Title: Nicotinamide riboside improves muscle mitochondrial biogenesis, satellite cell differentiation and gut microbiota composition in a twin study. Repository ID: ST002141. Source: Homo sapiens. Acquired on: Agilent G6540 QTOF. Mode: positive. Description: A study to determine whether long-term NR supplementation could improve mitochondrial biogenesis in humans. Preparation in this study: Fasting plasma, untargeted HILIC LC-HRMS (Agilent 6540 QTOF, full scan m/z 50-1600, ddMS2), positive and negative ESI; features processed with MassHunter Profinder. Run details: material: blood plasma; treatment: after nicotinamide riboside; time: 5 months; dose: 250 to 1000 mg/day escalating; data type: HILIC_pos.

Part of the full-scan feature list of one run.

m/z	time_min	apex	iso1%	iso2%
172.097	3.06	5.2e2	-	-
252.207	3.06	4.0e2	-	-
226.179	3.07	9.0e2	-	-
193.143	3.07	7.3e2	-	-
644.493	3.07	6.7e2	-	-
601.522	3.07	6.3e2	-	-
197.128	3.07	6.1e2	-	-
585.475	3.07	5.3e2	-	-
341.170	3.07	5.0e2	-	-
222.115	3.07	3.8e2	-	-
312.326	3.09	9.4e2	-	-
513.422	3.09	7.9e2	-	-
289.295	3.09	5.6e2	-	-
364.305	3.09	4.7e2	-	-
885.542	3.09	4.2e2	-	-
498.401	3.09	3.8e2	-	-
199.128	3.10	6.3e2	-	-
603.530	3.10	5.9e2	53	-
440.381	3.10	4.7e2	-	-
214.181	3.10	4.4e2	-	-
227.154	3.11	5.9e2	-	-
288.229	3.11	4.0e2	-	-
710.203	3.11	3.9e2	-	-
372.271	3.12	5.3e2	-	-
325.202	3.12	4.1e2	-	-
212.143	3.13	1.1e3	-	-
358.093	3.13	7.1e2	-	-
122.055	3.13	6.5e2	-	-
195.149	3.13	5.9e2	-	-
316.320	3.13	5.7e2	-	-
256.176	3.13	4.3e2	-	-
136.050	3.13	3.9e2	-	-
86.908	3.14	2.3e3	-	-
125.937	3.14	1.0e3	-	-
298.114	3.14	5.8e2	-	-
127.934	3.14	5.5e2	-	-
347.314	3.14	5.2e2	-	-
319.285	3.14	4.8e2	-	-
351.327	3.14	4.3e2	-	-
454.372	3.15	5.8e2	-	-
126.110	3.15	4.9e2	-	-
659.512	3.15	4.5e2	-	-
170.128	3.15	3.8e2	-	-
363.309	3.16	7.9e2	-	-
142.097	3.16	4.7e2	-	-
422.350	3.16	4.5e2	-	-
382.380	3.17	4.4e2	-	-
114.055	3.18	8.4e2	-	-
105.042	3.18	4.4e2	-	-
139.123	3.19	1.3e3	-	-
227.175	3.19	1.1e3	-	-
702.535	3.19	5.9e2	-	-
565.568	3.19	4.9e2	-	-
262.254	3.19	4.8e2	-	-
601.472	3.19	4.1e2	-	-
193.098	3.19	3.8e2	-	-
210.161	3.20	5.6e2	-	-
251.183	3.20	5.1e2	-	-
234.222	3.20	4.4e2	-	-
406.329	3.20	4.3e2	-	-
226.106	3.21	8.4e2	-	-
157.134	3.21	6.8e2	-	-
158.067	3.21	4.7e2	-	-
576.508	3.21	4.1e2	-	-
575.500	3.22	6.7e2	-	-
407.238	3.22	5.1e2	-	-
410.348	3.22	3.8e2	-	-
60.080	3.23	9.6e2	-	-
644.496	3.23	5.9e2	-	-
672.525	3.23	5.0e2	-	-
171.148	3.24	4.8e2	-	-
157.169	3.25	4.3e2	-	-
190.913	3.26	1.1e3	-	-
254.161	3.26	8.7e2	-	-
230.188	3.26	8.4e2	-	-
162.127	3.26	5.3e2	-	-
392.296	3.26	5.3e2	-	-
181.171	3.26	5.1e2	-	-
119.089	3.26	4.9e2	-	-
603.523	3.26	4.7e2	-	-
358.837	3.27	1.3e3	-	-
610.719	3.27	1.0e3	-	-
526.759	3.27	1.0e3	-	-
701.411	3.27	9.4e2	55	-
422.304	3.27	8.9e2	-	-
281.092	3.27	8.1e2	-	-
442.796	3.27	7.2e2	-	-
466.293	3.27	6.7e2	-	-
694.681	3.27	5.7e2	-	-
222.111	3.27	4.9e2	-	-
316.318	3.27	4.1e2	-	-
266.152	3.28	1.0e3	-	-
575.491	3.28	7.6e2	-	-
227.155	3.28	5.5e2	-	-
156.042	3.29	1.8e3	-	-
385.272	3.29	1.1e3	-	-
798.614	3.29	7.8e2	-	-
244.080	3.29	6.7e2	-	-
233.080	3.29	5.4e2	-	-
142.087	3.29	4.5e2	-	-
